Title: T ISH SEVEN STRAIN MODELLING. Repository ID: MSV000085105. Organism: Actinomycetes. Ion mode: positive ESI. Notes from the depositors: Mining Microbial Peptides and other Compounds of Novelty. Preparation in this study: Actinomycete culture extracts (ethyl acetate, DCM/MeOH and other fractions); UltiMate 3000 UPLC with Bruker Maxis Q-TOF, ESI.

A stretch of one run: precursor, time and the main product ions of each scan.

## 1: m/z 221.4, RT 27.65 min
peak_mz = { 73.6, 83.0, 87.4, 183.4, 196.6, 196.6, 196.6, 196.6, 196.7, 196.7, 201.9, 202.0, 202.1, 221.4 };
intensity = { 147, 67, 71, 40, 103, 80, 36, 333, 63, 97, 167, 592, 155, 1000 };

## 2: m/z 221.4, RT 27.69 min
peak_mz = { 54.3, 57.3, 73.6, 83.0, 87.4, 89.9, 117.0, 118.9, 183.5, 196.6, 196.6, 196.7, 202.0, 221.4 };
intensity = { 26, 27, 154, 60, 61, 25, 25, 24, 28, 108, 322, 102, 544, 1000 };

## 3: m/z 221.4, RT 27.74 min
peak_mz = { 73.6, 78.2, 83.0, 87.4, 89.9, 138.0, 174.2, 182.8, 183.5, 196.6, 196.6, 196.7, 202.0, 221.4 };
intensity = { 152, 26, 61, 88, 31, 25, 23, 25, 33, 101, 347, 116, 587, 1000 };

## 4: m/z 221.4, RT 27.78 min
peak_mz = { 73.6, 83.0, 87.4, 89.7, 100.9, 182.8, 183.5, 196.5, 196.6, 196.6, 196.7, 201.9, 202.0, 221.4 };
intensity = { 139, 69, 64, 28, 27, 28, 35, 28, 86, 322, 101, 149, 548, 1000 };

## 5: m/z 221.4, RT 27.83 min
peak_mz = { 73.6, 83.0, 87.4, 87.4, 196.5, 196.6, 196.6, 196.6, 196.7, 196.7, 201.9, 202.0, 202.1, 221.4 };
intensity = { 149, 64, 65, 42, 37, 85, 74, 312, 47, 109, 150, 553, 161, 1000 };

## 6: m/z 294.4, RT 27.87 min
peak_mz = { 73.6, 83.0, 87.4, 196.6, 196.6, 196.6, 196.7, 196.7, 201.9, 202.0, 202.1, 221.4, 221.4, 294.3 };
intensity = { 164, 58, 63, 104, 103, 314, 67, 84, 168, 555, 158, 64, 1000, 473 };

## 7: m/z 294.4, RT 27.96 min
peak_mz = { 73.6, 83.0, 87.4, 196.6, 196.6, 196.6, 196.7, 196.7, 196.7, 201.9, 202.0, 202.1, 221.4, 294.4 };
intensity = { 156, 57, 66, 101, 80, 311, 42, 53, 104, 159, 567, 155, 1000, 474 };

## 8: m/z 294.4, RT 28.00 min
peak_mz = { 72.1, 83.0, 87.4, 89.9, 100.2, 103.0, 196.6, 196.6, 196.7, 202.0, 221.4, 222.8, 266.6, 294.3 };
intensity = { 24, 65, 50, 26, 27, 24, 112, 310, 95, 574, 1000, 22, 32, 433 };

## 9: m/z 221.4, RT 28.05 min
peak_mz = { 57.4, 59.0, 73.6, 74.0, 83.0, 87.4, 140.4, 183.5, 196.6, 196.7, 202.0, 211.3, 211.8, 221.4 };
intensity = { 25, 23, 159, 22, 62, 83, 28, 35, 320, 102, 562, 27, 23, 1000 };

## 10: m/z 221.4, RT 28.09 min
peak_mz = { 68.1, 73.6, 83.0, 84.5, 87.4, 113.0, 131.0, 183.4, 196.6, 196.6, 196.7, 202.0, 209.2, 221.4 };
intensity = { 21, 119, 57, 27, 64, 22, 23, 36, 108, 335, 102, 549, 27, 1000 };

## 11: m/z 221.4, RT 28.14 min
peak_mz = { 73.6, 83.0, 84.9, 85.9, 87.4, 123.1, 159.1, 182.8, 196.5, 196.6, 196.6, 196.7, 202.0, 221.4 };
intensity = { 129, 77, 27, 24, 68, 23, 26, 35, 29, 97, 328, 80, 572, 1000 };

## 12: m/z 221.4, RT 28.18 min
peak_mz = { 73.6, 73.6, 83.0, 87.4, 183.5, 196.5, 196.6, 196.6, 196.7, 196.7, 201.9, 202.0, 202.1, 221.4 };
intensity = { 129, 96, 50, 73, 48, 104, 92, 330, 70, 111, 155, 577, 148, 1000 };

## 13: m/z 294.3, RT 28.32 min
peak_mz = { 73.6, 83.0, 87.4, 121.1, 134.7, 183.5, 196.6, 196.6, 196.7, 202.0, 221.4, 294.4 };
intensity = { 153, 66, 79, 24, 27, 38, 97, 309, 102, 567, 1000, 481 };

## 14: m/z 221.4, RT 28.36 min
peak_mz = { 73.6, 83.0, 87.4, 87.4, 196.5, 196.6, 196.6, 196.6, 196.7, 196.7, 201.9, 202.0, 202.1, 221.3 };
intensity = { 154, 62, 62, 40, 36, 98, 91, 315, 68, 96, 173, 557, 165, 1000 };

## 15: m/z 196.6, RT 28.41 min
peak_mz = { 55.3, 73.1, 73.6, 83.0, 87.4, 87.4, 91.1, 97.9, 127.4, 196.6, 196.6, 196.7 };
intensity = { 490, 61, 287, 209, 218, 105, 64, 62, 80, 257, 1000, 253 };

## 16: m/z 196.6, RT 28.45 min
peak_mz = { 55.3, 69.9, 73.6, 83.0, 87.4, 88.0, 97.2, 112.9, 183.5, 190.1, 196.6, 196.6, 196.7 };
intensity = { 529, 80, 379, 230, 178, 89, 95, 73, 107, 81, 297, 1000, 353 };

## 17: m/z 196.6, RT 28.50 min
peak_mz = { 55.3, 73.6, 73.6, 83.0, 87.4, 87.4, 87.4, 146.7, 196.5, 196.6, 196.6, 196.7, 196.7, 196.8 };
intensity = { 488, 455, 147, 202, 135, 196, 89, 93, 333, 257, 1000, 192, 327, 102 };

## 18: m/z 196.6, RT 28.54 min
peak_mz = { 55.3, 73.6, 83.0, 84.1, 86.5, 87.4, 87.9, 147.9, 164.8, 183.5, 196.6, 196.6, 196.7, 196.8 };
intensity = { 482, 483, 193, 72, 75, 234, 73, 71, 82, 108, 282, 1000, 301, 109 };

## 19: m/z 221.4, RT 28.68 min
peak_mz = { 55.0, 59.7, 73.6, 83.0, 87.4, 140.5, 183.5, 196.5, 196.6, 196.7, 202.0, 202.1, 206.6, 221.4 };
intensity = { 24, 28, 120, 49, 64, 32, 39, 117, 332, 90, 568, 138, 29, 1000 };

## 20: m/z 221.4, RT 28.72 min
peak_mz = { 62.9, 72.1, 73.6, 77.1, 83.0, 87.4, 144.0, 183.5, 188.1, 196.5, 196.6, 196.7, 202.0, 221.4 };
intensity = { 26, 28, 161, 23, 55, 71, 26, 36, 25, 95, 332, 96, 566, 1000 };

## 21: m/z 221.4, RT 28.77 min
peak_mz = { 73.6, 73.6, 83.0, 87.4, 87.4, 196.5, 196.6, 196.6, 196.7, 196.7, 201.9, 202.0, 202.1, 221.4 };
intensity = { 44, 159, 60, 53, 33, 95, 79, 340, 53, 100, 146, 579, 147, 1000 };

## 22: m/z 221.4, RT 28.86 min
peak_mz = { 51.9, 67.9, 73.6, 77.0, 83.0, 87.4, 98.0, 111.9, 183.5, 196.6, 196.6, 196.7, 202.0, 221.4 };
intensity = { 24, 23, 144, 30, 69, 60, 28, 25, 49, 95, 325, 111, 560, 1000 };

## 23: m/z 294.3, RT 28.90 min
peak_mz = { 73.6, 83.0, 87.4, 89.8, 156.0, 158.7, 196.5, 196.6, 196.7, 202.0, 221.4, 270.0, 294.3 };
intensity = { 146, 46, 64, 26, 23, 27, 99, 312, 104, 565, 1000, 23, 465 };

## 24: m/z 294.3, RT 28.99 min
peak_mz = { 83.0, 87.4, 196.5, 196.5, 196.6, 196.6, 196.7, 196.7, 201.9, 202.0, 202.1, 221.4, 294.3, 294.3 };
intensity = { 58, 49, 42, 89, 93, 331, 78, 104, 141, 564, 158, 1000, 82, 387 };

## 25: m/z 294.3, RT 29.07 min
peak_mz = { 73.6, 83.0, 87.4, 104.0, 183.5, 196.5, 196.6, 196.7, 201.9, 202.0, 202.1, 221.4, 255.9, 294.3 };
intensity = { 130, 60, 73, 26, 38, 107, 331, 110, 150, 554, 160, 1000, 26, 465 };

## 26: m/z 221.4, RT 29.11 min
peak_mz = { 73.5, 73.6, 83.0, 87.4, 87.4, 196.5, 196.6, 196.6, 196.7, 196.7, 201.9, 202.0, 202.1, 221.4 };
intensity = { 32, 158, 63, 74, 48, 103, 79, 325, 71, 92, 150, 584, 158, 1000 };

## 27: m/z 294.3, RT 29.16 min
peak_mz = { 73.6, 83.0, 196.5, 196.6, 196.6, 196.6, 196.7, 196.7, 201.9, 202.0, 202.1, 221.4, 294.3, 294.3 };
intensity = { 166, 59, 89, 81, 301, 59, 56, 97, 157, 557, 134, 1000, 58, 476 };

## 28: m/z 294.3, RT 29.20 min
peak_mz = { 73.6, 83.0, 87.4, 87.4, 147.7, 153.1, 189.9, 196.5, 196.6, 196.7, 202.0, 202.1, 221.4, 294.3 };
intensity = { 125, 43, 53, 33, 31, 26, 26, 104, 329, 123, 567, 161, 1000, 433 };

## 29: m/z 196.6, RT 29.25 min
peak_mz = { 55.3, 58.3, 73.6, 75.9, 83.0, 87.4, 88.1, 92.9, 109.9, 120.0, 183.6, 196.5, 196.6, 196.7 };
intensity = { 485, 84, 427, 68, 210, 180, 73, 66, 63, 65, 93, 289, 1000, 232 };

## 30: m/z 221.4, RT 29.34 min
peak_mz = { 73.6, 73.6, 73.6, 83.0, 87.4, 196.5, 196.6, 196.6, 196.7, 196.7, 201.9, 202.0, 202.1, 221.4 };
intensity = { 45, 151, 43, 52, 56, 98, 73, 329, 58, 93, 159, 562, 145, 1000 };

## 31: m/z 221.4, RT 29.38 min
peak_mz = { 57.9, 73.6, 83.0, 87.4, 89.9, 139.2, 170.2, 173.9, 183.5, 196.5, 196.6, 196.7, 202.0, 221.4 };
intensity = { 26, 131, 50, 72, 25, 31, 22, 32, 36, 100, 333, 119, 566, 1000 };

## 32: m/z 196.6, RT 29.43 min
peak_mz = { 55.3, 73.6, 73.6, 83.0, 87.4, 87.4, 183.5, 183.6, 196.5, 196.5, 196.6, 196.6, 196.7, 196.7 };
intensity = { 509, 489, 83, 185, 87, 229, 86, 83, 104, 304, 222, 1000, 175, 284 };

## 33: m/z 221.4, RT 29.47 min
peak_mz = { 73.6, 74.0, 83.0, 87.4, 118.1, 196.5, 196.6, 196.7, 202.0, 221.4 };
intensity = { 140, 27, 63, 60, 23, 86, 333, 87, 554, 1000 };

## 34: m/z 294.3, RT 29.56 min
peak_mz = { 73.6, 83.0, 87.4, 196.5, 196.6, 196.6, 196.7, 196.7, 201.9, 202.0, 202.1, 221.4, 221.4, 294.3 };
intensity = { 154, 70, 60, 100, 85, 320, 59, 109, 162, 560, 165, 1000, 40, 490 };

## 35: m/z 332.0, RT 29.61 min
peak_mz = { 83.0, 87.4, 87.4, 196.5, 196.6, 196.6, 196.7, 196.7, 201.9, 202.0, 202.1, 221.4, 294.3, 332.0 };
intensity = { 58, 71, 39, 103, 109, 322, 65, 97, 165, 577, 156, 1000, 488, 186 };

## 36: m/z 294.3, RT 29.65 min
peak_mz = { 83.0, 87.4, 87.4, 183.5, 196.5, 196.6, 196.6, 196.7, 196.7, 201.9, 202.0, 202.1, 221.4, 294.3 };
intensity = { 55, 43, 64, 42, 98, 75, 317, 45, 112, 156, 563, 135, 1000, 472 };

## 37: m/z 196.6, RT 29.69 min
peak_mz = { 55.3, 73.6, 78.7, 83.0, 87.4, 87.4, 129.2, 139.0, 183.5, 196.5, 196.6 };
intensity = { 477, 433, 81, 196, 199, 121, 80, 70, 104, 298, 1000 };

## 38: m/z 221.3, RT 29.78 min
peak_mz = { 73.6, 73.6, 73.6, 83.0, 196.5, 196.6, 196.6, 196.7, 196.7, 201.9, 202.0, 202.1, 221.3, 221.4 };
intensity = { 104, 87, 58, 55, 90, 83, 320, 54, 113, 138, 577, 137, 1000, 58 };

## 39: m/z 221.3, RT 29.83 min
peak_mz = { 73.6, 83.0, 87.4, 87.4, 183.4, 196.5, 196.6, 196.7, 201.9, 202.0, 210.1, 215.2, 216.8, 221.3 };
intensity = { 105, 58, 37, 77, 33, 89, 319, 83, 166, 565, 27, 24, 25, 1000 };

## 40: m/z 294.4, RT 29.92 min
peak_mz = { 73.6, 83.0, 87.4, 196.5, 196.5, 196.6, 196.6, 196.7, 196.7, 201.9, 202.0, 202.1, 221.4, 294.3 };
intensity = { 174, 52, 61, 40, 94, 79, 329, 61, 117, 168, 564, 151, 1000, 483 };

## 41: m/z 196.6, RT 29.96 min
peak_mz = { 55.3, 73.6, 73.6, 73.6, 83.0, 87.4, 87.4, 87.4, 196.5, 196.6, 196.6, 196.6, 196.7, 196.7 };
intensity = { 498, 140, 443, 100, 203, 104, 240, 120, 311, 220, 97, 1000, 131, 310 };

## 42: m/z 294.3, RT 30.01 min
peak_mz = { 73.6, 83.0, 87.4, 196.5, 196.6, 196.6, 196.7, 196.7, 201.9, 202.0, 202.1, 221.4, 294.3, 294.4 };
intensity = { 112, 50, 71, 102, 90, 314, 33, 123, 141, 558, 142, 1000, 408, 36 };

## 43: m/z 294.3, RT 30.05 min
peak_mz = { 71.1, 73.6, 83.0, 87.4, 107.4, 140.4, 183.5, 196.6, 196.7, 202.0, 221.4, 224.9, 278.2, 294.3 };
intensity = { 22, 124, 80, 80, 27, 30, 33, 325, 90, 562, 1000, 23, 22, 439 };

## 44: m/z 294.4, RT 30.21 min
peak_mz = { 73.6, 83.0, 87.4, 196.5, 196.6, 196.6, 196.7, 196.7, 201.9, 202.0, 202.1, 221.4, 294.3, 294.4 };
intensity = { 143, 49, 76, 87, 70, 328, 57, 93, 150, 548, 155, 1000, 445, 110 };

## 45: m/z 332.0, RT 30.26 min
peak_mz = { 83.0, 87.4, 196.5, 196.6, 196.6, 196.7, 196.7, 201.9, 202.0, 202.1, 221.4, 294.3, 294.4, 332.0 };
intensity = { 53, 73, 114, 85, 317, 54, 91, 179, 567, 177, 1000, 428, 54, 183 };

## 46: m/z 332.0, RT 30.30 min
peak_mz = { 83.0, 87.4, 87.4, 196.5, 196.6, 196.6, 196.7, 196.7, 201.9, 202.0, 202.1, 221.4, 294.3, 332.0 };
intensity = { 47, 40, 71, 96, 72, 333, 60, 85, 142, 560, 154, 1000, 461, 174 };

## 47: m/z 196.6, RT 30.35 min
peak_mz = { 55.3, 73.6, 82.2, 83.0, 87.4, 87.4, 87.4, 100.6, 141.9, 196.5, 196.6, 196.6, 196.7, 196.7 };
intensity = { 480, 423, 78, 141, 211, 136, 79, 75, 93, 267, 240, 1000, 187, 295 };

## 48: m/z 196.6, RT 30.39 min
peak_mz = { 55.3, 73.6, 73.6, 83.0, 87.4, 87.4, 87.4, 196.5, 196.6, 196.6, 196.7, 196.7, 196.7, 196.8 };
intensity = { 547, 138, 439, 115, 127, 196, 121, 283, 280, 1000, 146, 210, 315, 100 };

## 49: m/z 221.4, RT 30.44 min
peak_mz = { 69.1, 73.6, 77.9, 83.0, 87.4, 111.3, 136.0, 151.0, 160.9, 196.5, 196.6, 196.7, 202.0, 221.4 };
intensity = { 26, 164, 23, 52, 80, 25, 23, 26, 27, 110, 335, 105, 575, 1000 };

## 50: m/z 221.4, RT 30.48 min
peak_mz = { 73.6, 83.0, 87.4, 94.1, 169.0, 179.3, 182.9, 196.5, 196.6, 196.7, 198.0, 202.0, 213.0, 221.4 };
intensity = { 125, 52, 73, 25, 22, 29, 24, 100, 323, 111, 35, 570, 25, 1000 };

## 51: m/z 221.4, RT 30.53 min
peak_mz = { 73.6, 73.6, 83.0, 87.4, 196.5, 196.6, 196.6, 196.7, 196.7, 201.9, 202.0, 202.1, 221.3, 221.4 };
intensity = { 140, 67, 71, 80, 108, 82, 331, 54, 98, 158, 572, 142, 55, 1000 };

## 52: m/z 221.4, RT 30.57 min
peak_mz = { 73.6, 73.6, 83.0, 87.4, 87.4, 196.5, 196.6, 196.6, 196.7, 196.7, 201.9, 202.0, 202.1, 221.4 };
intensity = { 123, 80, 56, 37, 75, 103, 63, 327, 56, 89, 155, 569, 172, 1000 };

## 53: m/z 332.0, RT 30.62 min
peak_mz = { 83.0, 87.4, 196.5, 196.6, 196.6, 196.7, 196.7, 201.9, 202.0, 202.1, 221.4, 294.3, 294.3, 332.0 };
intensity = { 60, 72, 108, 89, 329, 62, 95, 166, 566, 139, 1000, 61, 465, 168 };

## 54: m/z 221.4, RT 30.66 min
peak_mz = { 54.0, 56.9, 73.6, 78.6, 83.0, 87.4, 183.5, 196.5, 196.6, 196.7, 201.9, 202.0, 202.1, 221.4 };
intensity = { 24, 22, 96, 28, 67, 69, 30, 106, 309, 105, 173, 560, 167, 1000 };

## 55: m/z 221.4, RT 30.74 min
peak_mz = { 73.6, 83.0, 87.4, 87.4, 196.5, 196.6, 196.6, 196.6, 196.7, 196.7, 201.9, 202.0, 202.1, 221.4 };
intensity = { 171, 66, 73, 39, 97, 87, 39, 330, 55, 101, 167, 570, 164, 1000 };

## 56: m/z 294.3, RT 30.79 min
peak_mz = { 73.6, 83.0, 87.4, 196.5, 196.6, 196.6, 196.7, 201.9, 202.0, 202.1, 221.3, 221.4, 294.3, 294.3 };
intensity = { 159, 56, 74, 95, 71, 335, 121, 169, 569, 155, 61, 1000, 464, 70 };

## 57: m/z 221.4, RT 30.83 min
peak_mz = { 73.6, 83.0, 87.4, 87.4, 87.4, 196.5, 196.6, 196.6, 196.7, 196.7, 201.9, 202.0, 202.1, 221.3 };
intensity = { 157, 57, 36, 64, 36, 102, 85, 313, 61, 106, 156, 570, 157, 1000 };

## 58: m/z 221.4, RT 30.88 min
peak_mz = { 73.6, 75.9, 83.0, 87.4, 89.9, 96.2, 183.5, 195.5, 196.5, 196.6, 196.7, 202.0, 217.7, 221.3 };
intensity = { 159, 20, 53, 75, 26, 27, 40, 28, 111, 338, 109, 555, 24, 1000 };

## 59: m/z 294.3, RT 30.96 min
peak_mz = { 83.0, 87.4, 87.4, 196.5, 196.6, 196.6, 196.7, 196.7, 201.9, 202.0, 202.1, 221.4, 294.3, 294.3 };
intensity = { 51, 40, 71, 104, 90, 317, 61, 101, 163, 560, 137, 1000, 174, 424 };

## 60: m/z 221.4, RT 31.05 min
peak_mz = { 73.6, 73.6, 83.0, 87.4, 87.4, 196.6, 196.6, 196.6, 196.6, 196.7, 201.9, 202.0, 202.1, 221.4 };
intensity = { 64, 132, 52, 59, 47, 107, 73, 55, 329, 98, 158, 585, 141, 1000 };

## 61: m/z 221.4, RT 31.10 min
peak_mz = { 73.6, 73.6, 83.0, 87.4, 87.4, 196.5, 196.6, 196.6, 196.7, 196.7, 201.9, 202.0, 202.1, 221.3 };
intensity = { 149, 48, 65, 43, 64, 101, 74, 323, 58, 96, 153, 568, 146, 1000 };

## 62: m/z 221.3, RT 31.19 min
peak_mz = { 73.6, 83.0, 87.4, 88.7, 92.8, 139.8, 196.5, 196.6, 196.7, 197.8, 202.0, 221.3 };
intensity = { 164, 50, 61, 25, 26, 25, 115, 316, 97, 21, 572, 1000 };

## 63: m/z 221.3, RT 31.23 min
peak_mz = { 73.6, 73.6, 73.6, 87.4, 196.5, 196.6, 196.6, 196.6, 196.7, 196.7, 201.9, 202.0, 202.1, 221.3 };
intensity = { 63, 77, 63, 64, 96, 69, 69, 324, 58, 103, 152, 594, 156, 1000 };

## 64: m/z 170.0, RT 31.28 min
peak_mz = { 55.3, 71.0, 73.6, 73.6, 83.0, 87.4, 87.4, 87.4, 112.0, 113.7, 114.0, 128.0, 128.9, 131.6 };
intensity = { 185, 232, 159, 95, 63, 43, 86, 57, 497, 34, 46, 49, 1000, 32 };

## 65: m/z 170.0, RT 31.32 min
peak_mz = { 51.1, 55.3, 71.0, 73.6, 83.0, 83.1, 85.0, 87.4, 87.4, 87.4, 112.0, 124.7, 128.9, 140.5 };
intensity = { 37, 258, 204, 274, 90, 43, 38, 121, 66, 38, 530, 39, 1000, 46 };

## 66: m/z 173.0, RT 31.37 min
peak_mz = { 55.3, 73.6, 73.6, 73.6, 83.0, 84.1, 87.4, 87.4, 87.4, 89.9, 101.1, 115.1, 131.9, 140.4 };
intensity = { 214, 78, 197, 55, 76, 34, 37, 91, 48, 40, 37, 36, 1000, 34 };

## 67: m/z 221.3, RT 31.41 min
peak_mz = { 54.0, 60.2, 73.6, 78.1, 83.0, 87.4, 126.8, 183.5, 196.5, 196.6, 196.7, 202.0, 211.0, 221.3 };
intensity = { 25, 30, 135, 25, 75, 54, 25, 37, 110, 310, 103, 562, 26, 1000 };

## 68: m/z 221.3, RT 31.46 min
peak_mz = { 73.6, 73.6, 83.0, 87.4, 196.6, 196.6, 196.6, 196.6, 196.7, 196.7, 201.9, 202.0, 202.1, 221.3 };
intensity = { 78, 108, 42, 55, 91, 81, 312, 42, 64, 99, 144, 566, 138, 1000 };

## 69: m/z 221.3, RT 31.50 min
peak_mz = { 73.6, 73.6, 83.0, 87.4, 87.4, 196.6, 196.6, 196.6, 196.7, 196.7, 201.9, 202.0, 202.1, 221.3 };
intensity = { 79, 139, 51, 66, 40, 107, 77, 314, 78, 101, 171, 569, 163, 1000 };

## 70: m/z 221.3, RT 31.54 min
peak_mz = { 73.6, 83.0, 87.4, 87.4, 125.9, 143.2, 169.7, 177.0, 183.4, 196.6, 196.7, 198.2, 202.0, 221.3 };
intensity = { 157, 64, 37, 59, 23, 26, 27, 28, 38, 324, 104, 24, 551, 1000 };

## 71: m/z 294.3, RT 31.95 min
peak_mz = { 73.6, 83.0, 87.4, 196.6, 196.6, 196.6, 196.7, 196.7, 201.9, 202.0, 202.1, 221.3, 221.4, 294.3 };
intensity = { 148, 65, 60, 86, 93, 315, 61, 95, 143, 554, 164, 1000, 46, 463 };

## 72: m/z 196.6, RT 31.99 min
peak_mz = { 55.3, 73.6, 73.6, 73.6, 73.6, 83.0, 87.4, 87.4, 183.5, 196.6, 196.6, 196.6, 196.7, 196.7 };
intensity = { 488, 112, 119, 498, 184, 176, 106, 187, 115, 288, 228, 1000, 181, 312 };
